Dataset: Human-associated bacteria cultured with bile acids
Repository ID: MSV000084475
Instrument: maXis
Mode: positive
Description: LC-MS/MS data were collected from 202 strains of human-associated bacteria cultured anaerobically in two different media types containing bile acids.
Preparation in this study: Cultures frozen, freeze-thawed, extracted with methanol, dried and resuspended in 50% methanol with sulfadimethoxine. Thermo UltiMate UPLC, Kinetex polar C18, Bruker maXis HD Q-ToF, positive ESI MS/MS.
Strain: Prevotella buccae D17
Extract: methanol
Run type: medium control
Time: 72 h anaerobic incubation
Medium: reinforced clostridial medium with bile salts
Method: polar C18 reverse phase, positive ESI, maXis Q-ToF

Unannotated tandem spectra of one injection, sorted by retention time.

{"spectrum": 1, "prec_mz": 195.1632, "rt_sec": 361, "ms2": [[79.0318, 57], [83.0243, 49], [98.0415, 46], [107.0298, 383], [133.9152, 48], [135.0287, 999], [136.0321, 113], [139.0970, 88], [144.0567, 69], [166.0625, 65]]}

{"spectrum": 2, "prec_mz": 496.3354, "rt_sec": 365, "ms2": [[86.0781, 165], [90.9581, 441], [104.0895, 278], [156.9374, 125], [157.0652, 125], [184.0610, 999], [184.1140, 130], [185.0682, 250], [242.9264, 128], [437.2603, 188]]}

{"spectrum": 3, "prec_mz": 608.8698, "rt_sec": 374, "ms2": [[86.0400, 105], [128.9327, 129], [155.9501, 107], [200.9398, 999], [210.0347, 105], [312.9227, 118], [322.2997, 122], [336.9192, 412], [492.2083, 120], [558.1337, 127]]}

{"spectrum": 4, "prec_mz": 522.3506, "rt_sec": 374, "ms2": [[86.0769, 135], [87.0806, 77], [104.0888, 323], [119.9753, 79], [184.0605, 999], [185.0652, 135], [186.8862, 77], [317.1999, 151], [477.2548, 82], [522.3475, 102]]}

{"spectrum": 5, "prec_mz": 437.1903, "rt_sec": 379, "ms2": [[140.9504, 85], [153.1090, 73], [164.9009, 81], [174.9388, 75], [177.0155, 71], [184.8772, 96], [209.0920, 81], [385.3096, 90], [411.2605, 73], [437.1891, 999]]}

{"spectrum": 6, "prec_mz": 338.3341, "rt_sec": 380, "ms2": [[81.0499, 435], [83.0653, 995], [93.0503, 425], [95.0657, 765], [97.0827, 999], [100.0580, 631], [121.0846, 629], [135.0993, 643], [303.2990, 471], [338.3340, 587]]}

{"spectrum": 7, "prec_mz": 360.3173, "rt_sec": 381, "ms2": [[90.9584, 999], [91.0315, 128], [94.9969, 105], [133.0878, 228], [134.0524, 110], [145.0639, 123], [158.9496, 164], [183.1025, 105], [204.1355, 105], [358.3725, 238]]}

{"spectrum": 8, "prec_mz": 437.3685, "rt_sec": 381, "ms2": [[84.0649, 530], [95.0656, 438], [120.0766, 428], [184.8792, 999], [210.1753, 469], [252.0824, 530], [374.2099, 704], [385.2976, 479], [402.3303, 969], [403.3200, 775]]}

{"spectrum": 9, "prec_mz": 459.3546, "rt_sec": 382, "ms2": [[148.9420, 938], [256.0590, 693], [265.0656, 714], [265.1844, 856], [283.8434, 551], [394.2963, 571], [397.3801, 774], [428.2303, 999], [435.2399, 632], [456.1511, 714]]}

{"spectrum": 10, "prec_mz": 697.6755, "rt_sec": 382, "ms2": [[158.9481, 287], [213.0403, 116], [216.9264, 143], [226.9352, 143], [227.9422, 106], [251.0809, 111], [338.1571, 109], [360.3165, 999], [360.3805, 164], [361.3137, 294]]}

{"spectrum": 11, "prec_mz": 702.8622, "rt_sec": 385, "ms2": [[93.0495, 118], [135.0252, 113], [158.9516, 234], [226.9395, 999], [336.9230, 140], [360.3090, 290], [361.2980, 113], [361.3242, 128], [362.3282, 295], [365.1166, 214]]}

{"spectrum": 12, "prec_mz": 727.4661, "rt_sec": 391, "ms2": [[158.9534, 147], [211.0061, 87], [310.1422, 108], [364.8667, 97], [388.8417, 204], [389.2187, 137], [452.9699, 113], [542.5032, 111], [700.1971, 100], [727.4647, 999]]}

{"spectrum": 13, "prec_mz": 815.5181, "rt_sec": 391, "ms2": [[158.9531, 214], [184.0563, 107], [200.9420, 342], [226.9446, 178], [227.9498, 92], [336.9195, 231], [476.9803, 96], [480.3395, 96], [596.8204, 103], [815.5185, 999]]}

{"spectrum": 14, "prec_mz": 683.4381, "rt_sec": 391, "ms2": [[163.1363, 58], [197.0629, 68], [362.9307, 69], [391.2311, 61], [411.0886, 59], [437.1917, 69], [679.1125, 75], [679.4679, 91], [680.4482, 64], [683.4354, 999]]}

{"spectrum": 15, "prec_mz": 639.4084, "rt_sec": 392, "ms2": [[142.0449, 64], [149.0843, 57], [162.9826, 90], [232.0882, 50], [283.2520, 51], [301.1347, 136], [379.2329, 72], [505.2614, 54], [636.4272, 68], [639.4061, 999]]}

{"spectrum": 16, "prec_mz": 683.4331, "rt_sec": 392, "ms2": [[90.9556, 46], [200.9417, 43], [271.1379, 51], [284.8010, 49], [310.9170, 48], [344.2062, 41], [362.8509, 43], [479.2020, 50], [596.4300, 44], [683.4320, 999]]}

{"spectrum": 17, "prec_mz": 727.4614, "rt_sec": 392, "ms2": [[128.9402, 58], [159.1015, 50], [226.9388, 54], [252.8697, 106], [320.8556, 78], [336.9304, 64], [390.8409, 57], [437.2517, 54], [522.0158, 51], [727.4594, 999]]}

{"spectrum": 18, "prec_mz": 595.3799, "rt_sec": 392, "ms2": [[200.9384, 122], [252.8676, 126], [293.1230, 61], [311.2878, 73], [345.1077, 56], [419.0332, 61], [460.9745, 53], [548.8521, 73], [592.2827, 54], [595.3845, 999]]}

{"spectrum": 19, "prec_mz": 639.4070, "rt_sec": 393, "ms2": [[95.0684, 40], [141.0410, 36], [200.9391, 75], [226.8695, 53], [301.1277, 75], [334.1652, 40], [505.2489, 50], [514.2687, 43], [562.1193, 40], [639.4079, 999]]}

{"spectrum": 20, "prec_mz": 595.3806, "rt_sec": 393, "ms2": [[90.9553, 82], [140.0595, 73], [184.8749, 102], [226.9402, 114], [243.1089, 44], [252.8679, 177], [320.8555, 124], [409.0977, 46], [525.2781, 44], [595.3794, 999]]}

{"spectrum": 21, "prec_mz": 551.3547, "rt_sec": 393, "ms2": [[146.9819, 56], [158.9408, 48], [184.8739, 60], [233.0366, 58], [345.2290, 106], [437.2585, 62], [477.3911, 48], [505.2528, 55], [548.3885, 54], [551.3536, 999]]}

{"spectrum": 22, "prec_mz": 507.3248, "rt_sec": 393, "ms2": [[164.9107, 87], [184.8786, 157], [225.0652, 65], [279.2172, 68], [288.1174, 77], [288.1515, 98], [382.2999, 70], [461.2907, 83], [489.3550, 65], [507.3235, 999]]}

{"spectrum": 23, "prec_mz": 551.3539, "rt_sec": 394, "ms2": [[215.0751, 45], [240.8920, 50], [276.1317, 55], [288.9926, 44], [331.7590, 54], [345.2312, 104], [438.2435, 85], [466.2657, 53], [519.3342, 46], [551.3535, 999]]}

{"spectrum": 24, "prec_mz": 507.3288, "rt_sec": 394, "ms2": [[144.9159, 44], [163.9255, 56], [176.9601, 42], [215.0753, 38], [278.2161, 44], [382.1749, 40], [391.1968, 42], [395.0126, 43], [439.1986, 51], [507.3257, 999]]}

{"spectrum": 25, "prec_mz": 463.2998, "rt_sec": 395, "ms2": [[111.0261, 118], [128.9360, 99], [137.0459, 104], [188.0518, 130], [216.1318, 99], [238.1074, 114], [258.9026, 95], [304.8466, 95], [461.3520, 118], [463.2939, 999]]}

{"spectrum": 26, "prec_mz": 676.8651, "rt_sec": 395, "ms2": [[90.9593, 56], [184.8772, 63], [200.9402, 999], [201.9422, 67], [226.9393, 172], [336.9165, 193], [349.1556, 52], [404.9150, 82], [450.3196, 63], [673.4339, 61]]}

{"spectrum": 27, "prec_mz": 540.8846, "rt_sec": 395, "ms2": [[159.1026, 58], [200.9386, 999], [230.1586, 65], [250.8767, 54], [283.2614, 90], [284.2881, 103], [294.8625, 62], [298.2394, 64], [336.9192, 68], [453.2910, 60]]}

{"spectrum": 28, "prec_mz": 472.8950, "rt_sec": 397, "ms2": [[99.0646, 146], [129.9638, 111], [200.9446, 999], [205.0657, 200], [224.8650, 133], [256.2496, 114], [260.0659, 102], [340.9651, 127], [341.1414, 193], [471.3262, 171]]}

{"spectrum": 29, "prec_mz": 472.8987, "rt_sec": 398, "ms2": [[133.9664, 101], [134.9891, 83], [140.9515, 93], [200.1088, 124], [200.9408, 999], [201.9463, 85], [226.8542, 91], [226.9473, 130], [231.0870, 80], [470.2842, 87]]}

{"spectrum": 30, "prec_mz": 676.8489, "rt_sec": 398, "ms2": [[83.0642, 74], [90.9570, 73], [158.9535, 131], [200.9393, 999], [226.9434, 146], [336.9195, 94], [343.2127, 81], [414.2722, 89], [545.4749, 68], [673.5853, 68]]}
